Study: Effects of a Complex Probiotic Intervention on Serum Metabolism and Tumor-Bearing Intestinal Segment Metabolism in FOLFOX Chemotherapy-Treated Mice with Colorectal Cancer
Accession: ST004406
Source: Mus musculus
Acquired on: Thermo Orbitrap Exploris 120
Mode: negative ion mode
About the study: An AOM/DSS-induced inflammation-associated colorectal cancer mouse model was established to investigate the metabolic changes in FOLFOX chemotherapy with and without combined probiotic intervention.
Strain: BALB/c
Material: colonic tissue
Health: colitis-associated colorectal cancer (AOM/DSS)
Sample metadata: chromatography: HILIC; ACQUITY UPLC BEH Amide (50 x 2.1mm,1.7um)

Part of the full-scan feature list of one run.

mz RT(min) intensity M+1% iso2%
950.646 1.56 2.5e5 61 -
318.931 1.56 1.9e5 - -
143.071 1.56 1.7e5 - -
467.300 1.58 1.3e6 29 -
407.279 1.58 1.0e6 22 -
261.127 1.58 6.2e5 - -
131.034 1.58 4.9e5 - -
144.030 1.58 4.4e5 - -
473.144 1.58 3.5e5 - -
470.277 1.58 3.5e5 - -
261.043 1.58 2.9e5 - -
952.658 1.58 2.8e5 59 -
372.213 1.58 2.4e5 - -
226.017 1.58 2.0e5 - -
843.610 1.58 1.9e5 - -
503.266 1.58 1.9e5 - -
408.189 1.58 1.8e5 - -
434.303 1.58 1.7e5 - -
156.066 1.58 1.5e5 - -
847.642 1.59 1.6e6 54 47
334.085 1.59 8.5e5 - -
818.591 1.59 7.6e5 - -
178.050 1.59 7.1e5 - -
458.347 1.59 4.0e5 25 -
133.050 1.59 2.6e5 - -
871.688 1.60 2.1e6 50 14
874.661 1.60 1.1e6 44 14
182.075 1.60 1.0e6 - -
219.058 1.60 5.0e5 - -
374.124 1.60 3.4e5 - -
98.028 1.60 3.4e5 - -
241.039 1.60 2.8e5 - -
139.092 1.60 2.7e5 - -
184.097 1.60 2.1e5 - -
842.590 1.60 1.7e5 - -
221.055 1.60 1.6e5 - -
845.628 1.61 1.5e6 63 -
233.029 1.61 1.0e6 - -
188.092 1.61 9.0e5 - -
872.647 1.61 8.7e5 58 -
289.067 1.61 7.9e5 - -
375.108 1.61 6.9e5 - -
310.114 1.61 5.4e5 - -
176.038 1.61 5.2e5 - -
180.033 1.61 5.2e5 - -
283.190 1.61 4.3e5 - -
357.097 1.61 3.7e5 - -
844.609 1.61 3.0e5 - -
821.620 1.61 2.9e5 - -
265.084 1.61 2.4e5 - -
202.054 1.61 1.9e5 - -
908.684 1.61 1.8e5 - -
910.698 1.61 1.5e5 - -
819.599 1.62 4.8e5 - -
843.657 1.62 4.2e5 56 -
740.556 1.62 3.9e5 - -
403.083 1.62 3.2e5 - -
446.181 1.62 2.5e5 - -
393.194 1.62 2.2e5 - -
406.196 1.62 2.1e5 - -
72.009 1.62 2.0e5 - -
870.627 1.62 2.0e5 - -
215.032 1.62 1.9e5 - -
442.173 1.62 1.8e5 - -
143.991 1.62 1.7e5 - -
172.097 1.63 1.9e6 10 -
285.206 1.63 1.2e6 18 -
290.051 1.63 9.5e5 - -
273.006 1.63 8.7e5 - -
764.595 1.63 7.0e5 - -
741.545 1.63 4.2e5 - -
867.657 1.63 3.2e5 52 -
112.040 1.63 2.5e5 - -
199.037 1.64 1.7e6 - -
792.582 1.64 1.3e6 63 13
333.111 1.64 1.0e6 - -
817.641 1.64 4.8e5 54 -
180.027 1.64 4.8e5 - -
227.128 1.64 4.0e5 - -
820.613 1.64 3.9e5 - -
396.106 1.64 3.5e5 - -
325.097 1.64 2.9e5 - -
227.201 1.64 2.7e5 - -
841.642 1.64 2.7e5 51 -
197.056 1.64 2.5e5 - -
99.021 1.64 2.3e5 - -
235.973 1.64 2.2e5 - -
828.620 1.64 2.2e5 - -
185.021 1.64 2.0e5 - -
208.061 1.64 2.0e5 - -
817.596 1.64 1.5e5 - -
117.055 1.65 1.7e6 - -
117.019 1.65 1.7e6 - -
272.040 1.65 6.5e5 - -
201.034 1.65 5.2e5 - -
276.071 1.65 4.7e5 - -
791.579 1.65 4.6e5 - -
163.061 1.65 3.9e5 - -
295.061 1.65 3.2e5 - -
277.050 1.65 1.9e5 - -
485.090 1.65 1.8e5 - -
296.099 1.66 8.7e5 14 -
84.620 1.66 6.9e5 - -
73.029 1.66 6.8e5 - -
815.626 1.66 6.4e5 50 -
240.035 1.66 4.3e5 - -
83.025 1.66 4.1e5 - -
332.075 1.66 3.0e5 - -
293.064 1.66 2.8e5 - -
228.027 1.66 2.6e5 - -
842.547 1.66 2.2e5 - -
359.095 1.66 2.2e5 - -
778.567 1.66 2.0e5 - -
151.039 1.67 1.8e6 8 -
107.050 1.67 7.0e5 - -
102.031 1.67 5.8e5 - -
158.060 1.67 2.5e5 - -
257.088 1.67 2.2e5 - -
838.486 1.67 1.9e5 - -
822.511 1.67 1.7e5 74 -
219.038 1.67 1.5e5 - -
156.990 1.69 1.3e6 - -
853.605 1.69 7.8e5 58 -
790.569 1.69 4.5e5 - -
203.022 1.69 3.4e5 - -
381.096 1.69 3.2e5 - -
253.048 1.69 2.7e5 - -
182.012 1.69 2.0e5 - -
158.082 1.69 1.7e5 - -
477.260 1.69 1.6e5 - -
787.595 1.70 1.5e6 46 -
763.553 1.70 1.2e6 - -
115.040 1.70 1.1e6 - -
382.080 1.70 6.2e5 - -
211.027 1.70 5.2e5 - -
453.153 1.70 4.9e5 - -
546.391 1.70 4.3e5 - -
786.574 1.70 4.2e5 - -
81.949 1.70 4.1e5 - -
775.595 1.70 3.7e5 37 -
148.043 1.70 3.0e5 - -
142.050 1.70 3.0e5 - -
100.029 1.70 2.9e5 - -
892.616 1.70 2.9e5 - -
364.069 1.70 2.8e5 - -
294.077 1.70 2.1e5 - -
835.512 1.70 1.9e5 - -
82.060 1.70 1.7e5 - -
939.626 1.70 1.7e5 - -
155.001 1.71 9.4e5 - -
177.040 1.71 8.4e5 - -
687.544 1.71 5.4e5 48 -
98.021 1.71 5.0e5 - -
178.050 1.71 4.9e5 - -
875.573 1.71 4.0e5 50 -
142.025 1.71 3.9e5 - -
837.595 1.71 3.1e5 53 -
84.951 1.71 3.1e5 - -
795.493 1.71 2.0e5 - -
327.134 1.71 1.9e5 - -
231.044 1.71 1.8e5 - -
891.569 1.71 1.7e5 - -
84.620 1.72 1.7e6 - -
800.589 1.72 1.7e6 50 16
518.360 1.72 1.1e6 36 -
735.519 1.72 7.6e5 65 -
84.732 1.72 7.2e5 - -
843.585 1.72 6.9e5 41 -
805.600 1.72 5.1e5 65 39
859.556 1.72 3.3e5 - -
149.045 1.72 2.3e5 - -
879.607 1.72 1.6e5 - -
201.025 1.73 2.1e6 - -
217.002 1.73 2.1e6 - -
762.542 1.73 6.9e5 - -
803.588 1.73 6.8e5 54 -
813.541 1.73 3.5e5 - -
174.022 1.73 2.0e5 - -
184.061 1.73 2.0e5 - -
322.113 1.73 1.9e5 - -
80.965 1.74 1.8e6 - -
747.563 1.74 1.3e6 43 12
110.975 1.74 8.5e5 - -
347.108 1.74 7.6e5 - -
146.027 1.74 6.9e5 - -
630.375 1.74 4.0e5 37 -
516.343 1.74 2.5e5 - -
364.123 1.74 2.4e5 - -
709.503 1.74 2.3e5 - -
350.108 1.74 2.1e5 - -
626.344 1.75 1.8e6 39 18
162.022 1.75 1.3e6 - -
492.344 1.75 1.2e6 25 -
578.300 1.75 9.8e5 31 25
567.340 1.75 8.0e5 - -
605.319 1.75 7.9e5 36 -
893.552 1.75 7.1e5 56 -
374.075 1.75 6.5e5 - -
109.040 1.75 5.6e5 - -
979.629 1.75 4.5e5 70 -
